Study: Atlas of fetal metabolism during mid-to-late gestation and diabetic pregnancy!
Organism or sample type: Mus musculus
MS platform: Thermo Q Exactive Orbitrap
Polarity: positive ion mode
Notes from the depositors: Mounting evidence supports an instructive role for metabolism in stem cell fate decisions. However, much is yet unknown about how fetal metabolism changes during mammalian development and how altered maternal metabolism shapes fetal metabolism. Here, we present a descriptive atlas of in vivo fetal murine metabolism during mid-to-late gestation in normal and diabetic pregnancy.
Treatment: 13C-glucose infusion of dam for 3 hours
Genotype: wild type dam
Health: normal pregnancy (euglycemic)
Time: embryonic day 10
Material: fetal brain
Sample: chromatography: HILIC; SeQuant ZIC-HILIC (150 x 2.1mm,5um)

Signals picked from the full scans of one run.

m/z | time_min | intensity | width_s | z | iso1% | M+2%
132.0630 | 4.54 | 2.1e5 | 26 | - | - | -
133.0991 | 4.54 | 1.2e5 | 42 | - | - | -
192.0652 | 4.54 | 1.2e5 | 29 | - | - | -
76.0763 | 4.54 | 1.1e5 | 29 | - | - | -
168.0766 | 4.54 | 9.8e4 | 33 | - | - | -
132.1219 | 4.54 | 9.5e4 | 39 | - | - | -
85.0281 | 4.54 | 8.6e4 | 16 | - | - | -
205.1206 | 4.54 | 7.8e4 | 29 | - | - | -
132.0952 | 4.54 | 7.7e4 | 36 | - | - | -
514.3112 | 4.54 | 5.4e4 | 32 | - | - | -
132.0801 | 4.54 | 4.4e4 | 36 | - | - | -
136.0756 | 4.54 | 4.4e4 | 29 | - | - | -
253.1288 | 4.54 | 3.2e4 | 49 | - | - | -
117.1389 | 4.54 | 3.1e4 | 32 | - | - | -
256.0962 | 4.54 | 2.6e4 | 26 | - | - | -
144.0837 | 4.54 | 2.3e4 | 20 | - | - | -
247.0476 | 4.54 | 2.2e4 | 16 | - | - | -
206.1696 | 4.54 | 2.2e4 | 23 | - | - | -
141.1133 | 4.54 | 2.2e4 | 107 | - | - | -
150.1204 | 4.54 | 2.0e4 | 107 | - | - | -
384.0670 | 4.54 | 1.7e4 | 30 | - | - | -
144.1076 | 4.54 | 1.5e4 | 16 | - | - | -
81.0453 | 4.54 | 1.5e4 | 94 | - | - | -
204.1328 | 4.59 | 2.5e5 | 39 | - | - | -
370.2329 | 4.59 | 2.0e5 | 42 | - | - | -
231.0737 | 4.59 | 1.5e5 | 29 | - | - | -
102.0665 | 4.59 | 8.4e4 | 26 | - | - | -
204.1102 | 4.59 | 8.0e4 | 36 | - | - | -
206.0496 | 4.59 | 6.4e4 | 32 | - | - | -
206.1395 | 4.59 | 6.3e4 | 32 | - | - | -
261.1205 | 4.59 | 5.8e4 | 71 | - | - | -
342.3108 | 4.59 | 5.8e4 | 32 | - | - | -
420.1789 | 4.59 | 5.8e4 | 26 | - | - | -
126.0776 | 4.59 | 5.2e4 | 26 | - | - | -
204.1072 | 4.59 | 5.1e4 | 26 | - | - | -
145.0494 | 4.59 | 5.0e4 | 45 | - | - | -
176.0657 | 4.59 | 4.7e4 | 33 | - | - | -
413.3729 | 4.59 | 3.5e4 | 26 | - | - | -
144.1205 | 4.59 | 2.2e4 | 23 | - | - | -
132.0977 | 4.65 | 1.8e5 | 39 | - | - | -
241.0791 | 4.65 | 9.3e4 | 29 | 1 | 20 | -
132.1085 | 4.65 | 6.9e4 | 23 | - | - | -
163.0792 | 4.65 | 5.9e4 | 29 | - | - | -
132.0915 | 4.65 | 5.7e4 | 26 | - | - | -
122.0691 | 4.65 | 5.6e4 | 23 | - | - | -
121.1076 | 4.65 | 4.9e4 | 16 | - | - | -
164.0827 | 4.65 | 4.8e4 | 32 | - | - | -
121.0866 | 4.65 | 3.9e4 | 19 | - | - | -
205.0862 | 4.65 | 3.1e4 | 70 | - | - | -
244.0891 | 4.65 | 2.2e4 | 23 | - | - | -
86.1181 | 4.65 | 1.4e4 | 23 | - | - | -
204.0891 | 4.70 | 2.6e5 | 20 | 1 | 15 | 24
132.0843 | 4.70 | 2.5e5 | 20 | - | - | -
132.0966 | 4.70 | 2.1e5 | 39 | - | - | -
186.1123 | 4.70 | 1.3e5 | 35 | - | - | -
204.1415 | 4.70 | 7.2e4 | 26 | - | - | -
201.1958 | 4.70 | 6.2e4 | 19 | - | - | -
132.1116 | 4.70 | 4.8e4 | 39 | - | - | -
132.0882 | 4.70 | 4.2e4 | 19 | - | - | -
416.2598 | 4.70 | 1.5e4 | 19 | - | - | -
132.0608 | 4.75 | 2.8e5 | 39 | - | - | -
133.0314 | 4.75 | 2.1e5 | 13 | - | - | -
219.0972 | 4.75 | 1.8e5 | 39 | 1 | 23 | 16
85.0282 | 4.75 | 1.1e5 | 19 | - | - | -
445.1639 | 4.75 | 6.3e4 | 62 | - | - | -
204.1385 | 4.75 | 6.1e4 | 32 | - | - | -
132.1132 | 4.75 | 5.5e4 | 19 | - | - | -
198.0870 | 4.75 | 5.4e4 | 32 | - | - | -
350.1912 | 4.75 | 4.9e4 | 26 | - | - | -
222.1072 | 4.75 | 4.5e4 | 35 | - | - | -
204.0997 | 4.75 | 4.1e4 | 23 | - | - | -
371.2363 | 4.75 | 3.9e4 | 42 | - | - | -
121.0364 | 4.75 | 3.7e4 | 19 | - | - | -
319.0538 | 4.75 | 3.2e4 | 29 | - | - | -
161.0918 | 4.75 | 2.5e4 | 63 | - | - | -
333.1679 | 4.75 | 2.1e4 | 42 | - | - | -
204.0434 | 4.80 | 1.9e5 | 36 | - | - | -
118.0759 | 4.80 | 1.9e5 | 26 | - | - | -
204.1307 | 4.80 | 1.6e5 | 39 | - | - | -
132.1060 | 4.80 | 1.1e5 | 29 | - | - | -
204.0488 | 4.80 | 8.3e4 | 26 | - | - | -
204.1610 | 4.80 | 6.4e4 | 32 | - | - | -
146.1650 | 4.80 | 3.2e4 | 42 | - | - | -
413.1401 | 4.80 | 2.7e4 | 32 | - | - | -
74.0607 | 4.80 | 2.2e4 | 129 | - | - | -
118.0934 | 4.86 | 2.4e5 | 32 | - | - | -
118.0966 | 4.86 | 1.8e5 | 29 | - | - | -
150.0775 | 4.86 | 1.4e5 | 13 | - | - | -
190.0821 | 4.86 | 7.5e4 | 29 | - | - | -
119.0543 | 4.86 | 6.5e4 | 23 | - | - | -
133.1077 | 4.86 | 5.3e4 | 16 | - | - | -
133.1335 | 4.86 | 4.3e4 | 19 | - | - | -
321.2011 | 4.86 | 4.2e4 | 19 | - | - | -
202.1185 | 4.86 | 2.7e4 | 35 | - | - | -
416.0271 | 4.86 | 2.5e4 | 35 | - | - | -
150.0391 | 4.91 | 1.5e5 | 32 | - | - | -
150.0081 | 4.91 | 1.4e5 | 22 | - | - | -
164.0916 | 4.91 | 1.0e5 | 73 | - | - | -
392.1476 | 4.91 | 9.9e4 | 38 | - | - | -
209.0684 | 4.91 | 8.6e4 | 74 | - | - | -
141.0657 | 4.91 | 5.9e4 | 29 | - | - | -
194.0220 | 4.91 | 5.6e4 | 22 | - | - | -
214.1262 | 4.91 | 3.1e4 | 82 | - | - | -
228.0354 | 4.91 | 2.7e4 | 19 | - | - | -
244.1175 | 4.91 | 2.6e4 | 92 | - | - | -
415.2102 | 4.91 | 2.0e4 | 31 | - | - | -
193.0946 | 4.96 | 1.6e5 | 78 | - | - | -
187.1075 | 4.96 | 9.5e4 | 32 | - | - | -
172.0401 | 4.96 | 7.0e4 | 19 | - | - | -
102.0553 | 4.96 | 5.6e4 | 31 | - | - | -
211.0685 | 4.96 | 5.5e4 | 26 | - | - | -
491.2522 | 4.96 | 3.6e4 | 16 | - | - | -
291.0691 | 4.96 | 3.2e4 | 29 | - | - | -
312.1103 | 4.96 | 2.6e4 | 29 | - | - | -
184.0603 | 4.96 | 2.1e4 | 64 | - | - | -
227.1384 | 4.96 | 1.8e4 | 53 | - | - | -
118.0948 | 5.02 | 2.7e5 | 32 | - | - | -
189.0867 | 5.02 | 2.6e5 | 35 | 1 | 11 | -
150.1067 | 5.02 | 2.3e5 | 19 | - | - | -
250.0505 | 5.02 | 2.1e5 | 81 | - | - | -
118.0795 | 5.02 | 1.8e5 | 32 | 1 | 13 | -
130.0498 | 5.02 | 1.6e5 | 51 | - | - | -
150.0520 | 5.02 | 1.5e5 | 25 | - | - | -
176.1392 | 5.02 | 8.5e4 | 32 | - | - | -
155.0448 | 5.02 | 8.5e4 | 35 | - | - | -
176.1280 | 5.02 | 8.3e4 | 63 | - | - | -
150.0664 | 5.02 | 7.8e4 | 31 | - | - | -
151.0550 | 5.02 | 6.8e4 | 25 | - | - | -
269.0875 | 5.02 | 6.3e4 | 32 | - | - | -
388.1890 | 5.02 | 5.8e4 | 31 | - | - | -
154.0717 | 5.02 | 5.3e4 | 29 | - | - | -
150.0449 | 5.02 | 4.6e4 | 29 | - | - | -
288.1911 | 5.02 | 4.5e4 | 32 | - | - | -
236.0725 | 5.02 | 4.4e4 | 78 | - | - | -
280.1384 | 5.02 | 4.3e4 | 38 | - | - | -
676.2071 | 5.02 | 3.2e4 | 42 | - | - | -
257.0737 | 5.02 | 2.5e4 | 13 | - | - | -
414.1296 | 5.02 | 2.4e4 | 32 | - | - | -
212.1153 | 5.02 | 1.7e4 | 38 | - | - | -
227.0787 | 5.07 | 2.7e5 | 16 | - | - | -
150.0634 | 5.07 | 1.3e5 | 26 | - | - | -
251.1958 | 5.07 | 1.1e5 | 22 | - | - | -
243.0527 | 5.07 | 9.0e4 | 19 | - | - | -
132.1093 | 5.07 | 7.2e4 | 45 | - | - | -
134.1584 | 5.07 | 6.1e4 | 25 | - | - | -
170.0421 | 5.07 | 3.4e4 | 19 | - | - | -
98.0968 | 5.07 | 2.8e4 | 25 | - | - | -
218.1384 | 5.07 | 1.7e4 | 22 | - | - | -
150.0107 | 5.12 | 1.6e5 | 25 | - | - | -
116.1073 | 5.12 | 1.5e5 | 31 | - | - | -
409.1860 | 5.12 | 1.0e5 | 16 | - | - | -
146.0599 | 5.12 | 9.2e4 | 25 | - | - | -
144.0806 | 5.12 | 7.1e4 | 19 | - | - | -
134.0760 | 5.12 | 6.8e4 | 25 | - | - | -
227.0634 | 5.12 | 6.5e4 | 19 | - | - | -
217.1180 | 5.12 | 6.0e4 | 44 | - | - | -
375.2016 | 5.12 | 3.9e4 | 13 | - | - | -
159.0915 | 5.12 | 3.8e4 | 25 | - | - | -
308.1595 | 5.12 | 3.3e4 | 13 | - | - | -
416.1840 | 5.18 | 2.0e5 | 25 | 1 | 26 | -
150.0532 | 5.18 | 9.4e4 | 13 | - | - | -
201.0866 | 5.18 | 8.9e4 | 31 | 1 | 23 | -
119.0162 | 5.18 | 5.0e4 | 22 | - | - | -
136.0425 | 5.18 | 4.5e4 | 22 | - | - | -
205.0206 | 5.18 | 2.7e4 | 15 | - | - | -
406.1809 | 5.18 | 2.7e4 | 37 | - | - | -
151.1115 | 5.18 | 2.2e4 | 53 | - | - | -
616.0715 | 5.18 | 2.1e4 | 37 | - | - | -
170.0598 | 5.18 | 2.1e4 | 15 | - | - | -
169.1221 | 5.18 | 1.8e4 | 41 | - | - | -
245.0158 | 5.23 | 7.8e4 | 47 | - | - | -
134.1009 | 5.23 | 5.7e4 | 22 | - | - | -
538.0945 | 5.23 | 3.9e4 | 34 | - | - | -
184.0715 | 5.23 | 3.9e4 | 34 | - | - | -
354.1320 | 5.23 | 3.2e4 | 13 | - | - | -
504.3227 | 5.23 | 2.8e4 | 44 | - | - | -
404.9844 | 5.23 | 2.8e4 | 40 | - | - | -
308.1445 | 5.23 | 2.3e4 | 12 | - | - | -
205.0647 | 5.23 | 2.1e4 | 15 | - | - | -
332.1844 | 5.23 | 1.7e4 | 34 | - | - | -
310.1753 | 5.23 | 1.6e4 | 15 | - | - | -
198.1235 | 5.23 | 1.6e4 | 34 | - | - | -
354.2840 | 5.23 | 1.4e4 | 34 | - | - | -
205.0818 | 5.28 | 1.8e5 | 25 | 1 | 12 | -
132.0655 | 5.28 | 1.6e5 | 28 | - | - | -
114.0551 | 5.28 | 1.6e5 | 28 | - | - | -
301.0108 | 5.28 | 7.7e4 | 37 | - | - | -
428.0799 | 5.28 | 7.2e4 | 15 | - | - | -
106.0502 | 5.28 | 6.9e4 | 25 | - | - | -
656.1483 | 5.28 | 5.3e4 | 28 | - | - | -
382.1997 | 5.28 | 5.1e4 | 112 | - | - | -
261.0841 | 5.28 | 5.1e4 | 18 | - | - | -
134.0999 | 5.28 | 4.2e4 | 34 | - | - | -
410.1230 | 5.28 | 3.9e4 | 12 | - | - | -
147.0763 | 5.28 | 3.2e4 | 40 | - | - | -
483.1183 | 5.28 | 3.0e4 | 12 | - | - | -
336.0867 | 5.28 | 2.8e4 | 12 | - | - | -
264.0477 | 5.28 | 2.5e4 | 18 | - | - | -
420.1968 | 5.28 | 2.2e4 | 34 | - | - | -
155.1065 | 5.28 | 1.9e4 | 44 | - | - | -
180.1592 | 5.28 | 1.9e4 | 41 | - | - | -
587.0182 | 5.28 | 1.8e4 | 22 | - | - | -
261.1440 | 5.33 | 2.4e5 | 28 | 1 | 14 | -
139.0500 | 5.33 | 2.1e5 | 28 | - | - | -
212.0619 | 5.33 | 2.1e5 | 34 | - | - | -
213.1229 | 5.33 | 2.0e5 | 76 | - | - | -
295.1283 | 5.33 | 1.9e5 | 25 | 1 | 17 | -
232.0940 | 5.33 | 1.2e5 | 15 | - | - | -
201.0205 | 5.33 | 1.1e5 | 25 | - | - | -
501.0556 | 5.33 | 9.6e4 | 22 | - | - | -
322.0518 | 5.33 | 8.7e4 | 25 | - | - | -
217.0678 | 5.33 | 7.8e4 | 34 | - | - | -
327.0072 | 5.33 | 6.8e4 | 59 | - | - | -
382.0920 | 5.33 | 6.1e4 | 21 | - | - | -
423.1819 | 5.33 | 6.0e4 | 86 | - | - | -
212.1358 | 5.33 | 5.4e4 | 47 | - | - | -
246.1098 | 5.33 | 5.3e4 | 15 | - | - | -
258.1192 | 5.33 | 4.8e4 | 28 | - | - | -
276.0837 | 5.33 | 4.4e4 | 18 | - | - | -
201.0601 | 5.33 | 4.3e4 | 28 | - | - | -
244.0743 | 5.33 | 4.2e4 | 22 | - | - | -
82.9889 | 5.33 | 4.1e4 | 12 | - | - | -
287.0149 | 5.33 | 4.0e4 | 22 | - | - | -
165.0310 | 5.33 | 3.9e4 | 22 | - | - | -
512.0983 | 5.33 | 3.9e4 | 31 | - | - | -
469.0491 | 5.33 | 3.4e4 | 12 | - | - | -
418.1633 | 5.33 | 3.4e4 | 28 | - | - | -
653.0915 | 5.33 | 3.2e4 | 22 | - | - | -
192.0501 | 5.33 | 3.1e4 | 34 | - | - | -
201.0646 | 5.33 | 2.8e4 | 22 | - | - | -
483.0449 | 5.33 | 2.6e4 | 18 | - | - | -
761.5857 | 5.33 | 2.5e4 | 31 | - | - | -
257.1238 | 5.33 | 2.4e4 | 31 | - | - | -
495.1728 | 5.33 | 2.3e4 | 15 | - | - | -
182.0480 | 5.33 | 2.1e4 | 15 | - | - | -
160.0603 | 5.33 | 2.1e4 | 15 | - | - | -
199.0634 | 5.33 | 2.1e4 | 12 | - | - | -
176.0376 | 5.33 | 2.1e4 | 22 | - | - | -
221.0918 | 5.33 | 2.0e4 | 22 | - | - | -
178.1072 | 5.33 | 1.9e4 | 25 | - | - | -
305.0253 | 5.33 | 1.9e4 | 12 | - | - | -
605.0290 | 5.33 | 1.9e4 | 25 | - | - | -
264.0603 | 5.33 | 1.8e4 | 28 | - | - | -
104.0592 | 5.33 | 1.8e4 | 28 | - | - | -
180.1017 | 5.33 | 1.6e4 | 41 | - | - | -
279.0291 | 5.38 | 2.5e5 | 22 | - | - | -
371.1570 | 5.38 | 2.4e5 | 22 | 1 | 15 | -
239.0077 | 5.38 | 1.8e5 | 31 | - | - | -
212.0591 | 5.38 | 1.7e5 | 21 | - | - | -
212.1117 | 5.38 | 1.6e5 | 25 | - | - | -
645.1060 | 5.38 | 1.5e5 | 25 | 1 | 17 | -
212.1741 | 5.38 | 1.1e5 | 18 | - | - | -
445.0602 | 5.38 | 1.1e5 | 31 | - | - | -
152.0472 | 5.38 | 1.1e5 | 982 | - | - | -
409.0822 | 5.38 | 9.8e4 | 22 | - | - | -
623.1218 | 5.38 | 9.0e4 | 22 | - | - | -
444.1368 | 5.38 | 8.9e4 | 22 | - | - | -
412.1392 | 5.38 | 8.6e4 | 22 | - | - | -
119.0704 | 5.38 | 7.1e4 | 28 | - | - | -
111.0555 | 5.38 | 7.1e4 | 290 | - | - | -
439.0529 | 5.38 | 5.9e4 | 25 | - | - | -
527.0519 | 5.38 | 5.1e4 | 28 | - | - | -
177.0755 | 5.38 | 4.9e4 | 22 | - | - | -
394.0924 | 5.38 | 4.8e4 | 15 | - | - | -
408.0870 | 5.38 | 4.4e4 | 18 | - | - | -
509.0413 | 5.38 | 4.3e4 | 25 | - | - | -
443.0526 | 5.38 | 4.3e4 | 12 | - | - | -
101.0601 | 5.38 | 4.1e4 | 25 | - | - | -
266.1229 | 5.38 | 4.0e4 | 28 | - | - | -
162.1122 | 5.38 | 3.9e4 | 41 | - | - | -
634.1661 | 5.38 | 3.9e4 | 25 | - | - | -
461.1883 | 5.38 | 3.5e4 | 15 | - | - | -
450.0957 | 5.38 | 3.4e4 | 31 | - | - | -
487.0591 | 5.38 | 3.2e4 | 18 | - | - | -
642.1516 | 5.38 | 3.0e4 | 18 | - | - | -
246.1332 | 5.38 | 2.7e4 | 47 | - | - | -
845.1372 | 5.38 | 2.7e4 | 22 | - | - | -
212.1401 | 5.38 | 2.5e4 | 25 | - | - | -
308.0904 | 5.38 | 2.5e4 | 34 | - | - | -
160.9663 | 5.38 | 2.4e4 | 22 | - | - | -
197.0582 | 5.38 | 2.4e4 | 28 | - | - | -
430.0677 | 5.38 | 2.3e4 | 18 | - | - | -
208.0919 | 5.38 | 2.1e4 | 19 | - | - | -
455.1794 | 5.38 | 2.1e4 | 22 | - | - | -
439.1826 | 5.38 | 2.0e4 | 18 | - | - | -
183.0416 | 5.38 | 2.0e4 | 22 | - | - | -
630.1113 | 5.38 | 2.0e4 | 12 | - | - | -
784.5805 | 5.38 | 1.7e4 | 28 | - | - | -
733.5543 | 5.38 | 1.7e4 | 44 | - | - | -
150.1204 | 5.38 | 1.7e4 | 41 | - | - | -
421.1995 | 5.38 | 1.4e4 | 25 | - | - | -
212.1276 | 5.43 | 2.0e5 | 34 | - | - | -
212.0141 | 5.43 | 1.9e5 | 22 | 1 | 6 | -
212.1050 | 5.43 | 1.4e5 | 47 | - | - | -
200.9779 | 5.43 | 9.1e4 | 22 | - | - | -
431.0638 | 5.43 | 8.8e4 | 25 | - | - | -
631.1094 | 5.43 | 7.7e4 | 25 | - | - | -
816.2200 | 5.43 | 4.5e4 | 25 | 1 | 39 | -
82.9892 | 5.43 | 3.8e4 | 12 | - | - | -
196.0802 | 5.43 | 2.5e4 | 66 | - | - | -
322.1606 | 5.43 | 2.4e4 | 12 | - | - | -
207.1238 | 5.43 | 2.3e4 | 53 | - | - | -
182.1023 | 5.43 | 2.2e4 | 16 | - | - | -
238.1280 | 5.43 | 1.9e4 | 25 | - | - | -
231.1433 | 5.43 | 1.6e4 | 22 | - | - | -
244.0926 | 5.48 | 2.8e5 | 28 | 1 | 12 | -
282.1192 | 5.48 | 2.6e5 | 22 | 1 | 12 | -
396.1078 | 5.48 | 2.2e5 | 19 | - | - | -
212.0865 | 5.48 | 1.6e5 | 34 | - | - | -
212.1310 | 5.48 | 1.4e5 | 16 | - | - | -
166.1073 | 5.48 | 1.2e5 | 25 | - | - | -
529.2181 | 5.48 | 9.7e4 | 16 | - | - | -
518.1756 | 5.48 | 8.5e4 | 16 | - | - | -
526.1611 | 5.48 | 8.4e4 | 16 | - | - | -
212.0811 | 5.48 | 6.8e4 | 40 | - | - | -
212.0516 | 5.48 | 5.7e4 | 43 | - | - | -
359.1839 | 5.48 | 4.4e4 | 25 | - | - | -
212.1168 | 5.48 | 4.3e4 | 38 | - | - | -
212.0779 | 5.48 | 4.0e4 | 19 | - | - | -
639.0896 | 5.48 | 3.0e4 | 18 | - | - | -
226.1587 | 5.48 | 2.7e4 | 40 | - | - | -
667.0854 | 5.48 | 2.6e4 | 25 | - | - | -
461.0340 | 5.48 | 2.2e4 | 28 | - | - | -
214.1191 | 5.48 | 2.1e4 | 18 | - | - | -
365.2058 | 5.48 | 2.0e4 | 59 | - | - | -
420.1246 | 5.48 | 2.0e4 | 22 | - | - | -
198.1123 | 5.48 | 1.7e4 | 50 | - | - | -
410.1834 | 5.48 | 1.6e4 | 22 | - | - | -
146.0269 | 5.48 | 1.6e4 | 19 | - | - | -
325.1600 | 5.48 | 1.5e4 | 22 | - | - | -
145.0970 | 5.48 | 1.4e4 | 25 | - | - | -
212.1768 | 5.54 | 2.1e5 | 40 | 1 | 6 | -
175.0712 | 5.54 | 2.1e5 | 25 | - | - | -
212.0841 | 5.54 | 1.7e5 | 47 | - | - | -
222.0968 | 5.54 | 1.4e5 | 34 | - | - | -
422.1041 | 5.54 | 1.2e5 | 19 | - | - | -
204.0865 | 5.54 | 1.2e5 | 31 | - | - | -
312.1647 | 5.54 | 1.0e5 | 19 | - | - | -
130.1590 | 5.54 | 7.5e4 | 31 | - | - | -
201.1282 | 5.54 | 7.4e4 | 16 | - | - | -
339.1757 | 5.54 | 5.7e4 | 22 | - | - | -
292.1500 | 5.54 | 5.3e4 | 19 | - | - | -
224.1126 | 5.54 | 5.3e4 | 31 | - | - | -
500.0815 | 5.54 | 4.8e4 | 16 | - | - | -
318.1905 | 5.54 | 4.2e4 | 16 | - | - | -
158.0446 | 5.54 | 3.8e4 | 22 | - | - | -
168.0687 | 5.54 | 3.8e4 | 271 | - | - | -
186.0760 | 5.54 | 3.0e4 | 34 | - | - | -
196.0967 | 5.54 | 2.9e4 | 25 | - | - | -
278.1229 | 5.54 | 2.8e4 | 22 | - | - | -
215.1023 | 5.54 | 2.4e4 | 40 | - | - | -
104.0991 | 5.54 | 2.3e4 | 89 | - | - | -
224.1854 | 5.54 | 1.7e4 | 50 | - | - | -
189.1484 | 5.54 | 1.6e4 | 44 | - | - | -
118.0536 | 5.59 | 2.1e5 | 22 | - | - | -
356.2172 | 5.59 | 2.0e5 | 22 | 1 | 20 | -
272.0888 | 5.59 | 1.8e5 | 16 | - | - | -
212.1248 | 5.59 | 9.3e4 | 28 | - | - | -
212.0733 | 5.59 | 6.1e4 | 16 | - | - | -
212.1085 | 5.59 | 5.2e4 | 22 | - | - | -
238.0742 | 5.59 | 3.6e4 | 19 | - | - | -
421.1073 | 5.59 | 3.3e4 | 19 | - | - | -
84.0813 | 5.59 | 3.2e4 | 25 | - | - | -
500.2959 | 5.59 | 3.1e4 | 19 | - | - | -
116.1437 | 5.59 | 3.1e4 | 16 | - | - | -
103.0505 | 5.59 | 2.7e4 | 16 | - | - | -
127.0502 | 5.59 | 2.7e4 | 19 | - | - | -
130.1256 | 5.59 | 2.5e4 | 16 | - | - | -
245.0766 | 5.59 | 2.1e4 | 19 | - | - | -
430.2539 | 5.59 | 2.1e4 | 13 | - | - | -
169.1334 | 5.59 | 1.6e4 | 37 | - | - | -
230.1132 | 5.59 | 1.3e4 | 28 | - | - | -
320.1697 | 5.59 | 1.3e4 | 19 | - | - | -
378.1321 | 5.64 | 2.0e5 | 31 | 1 | 18 | -
352.1706 | 5.64 | 1.7e5 | 16 | - | - | -
155.0102 | 5.64 | 1.7e5 | 28 | - | - | -
341.1732 | 5.64 | 9.6e4 | 22 | - | - | -
172.0367 | 5.64 | 8.6e4 | 22 | - | - | -
235.0922 | 5.64 | 8.1e4 | 22 | - | - | -
616.1750 | 5.64 | 7.4e4 | 104 | 1 | 44 | -
733.2520 | 5.64 | 4.1e4 | 32 | 1 | 53 | -
206.1387 | 5.64 | 2.8e4 | 25 | - | - | -
277.0848 | 5.64 | 2.0e4 | 16 | - | - | -
196.0634 | 5.64 | 1.9e4 | 16 | - | - | -
213.1593 | 5.64 | 1.6e4 | 41 | - | - | -
256.1751 | 5.64 | 1.6e4 | 13 | - | - | -
74.0970 | 5.64 | 1.6e4 | 31 | - | - | -
152.0565 | 5.70 | 2.1e5 | 25 | 1 | 10 | -
194.1021 | 5.70 | 1.2e5 | 43 | - | - | -
166.0722 | 5.70 | 4.5e4 | 22 | - | - | -
216.1227 | 5.70 | 4.4e4 | 31 | - | - | -
167.1541 | 5.70 | 3.4e4 | 32 | - | - | -
273.0477 | 5.70 | 3.2e4 | 22 | - | - | -
252.1184 | 5.70 | 2.9e4 | 16 | - | - | -
218.1132 | 5.70 | 2.0e4 | 40 | - | - | -
100.0397 | 5.70 | 1.7e4 | 16 | - | - | -
277.1986 | 5.70 | 1.6e4 | 22 | - | - | -
118.0832 | 5.75 | 2.3e5 | 25 | - | - | -
270.0731 | 5.75 | 1.1e5 | 19 | - | - | -
257.0738 | 5.75 | 7.4e4 | 28 | - | - | -
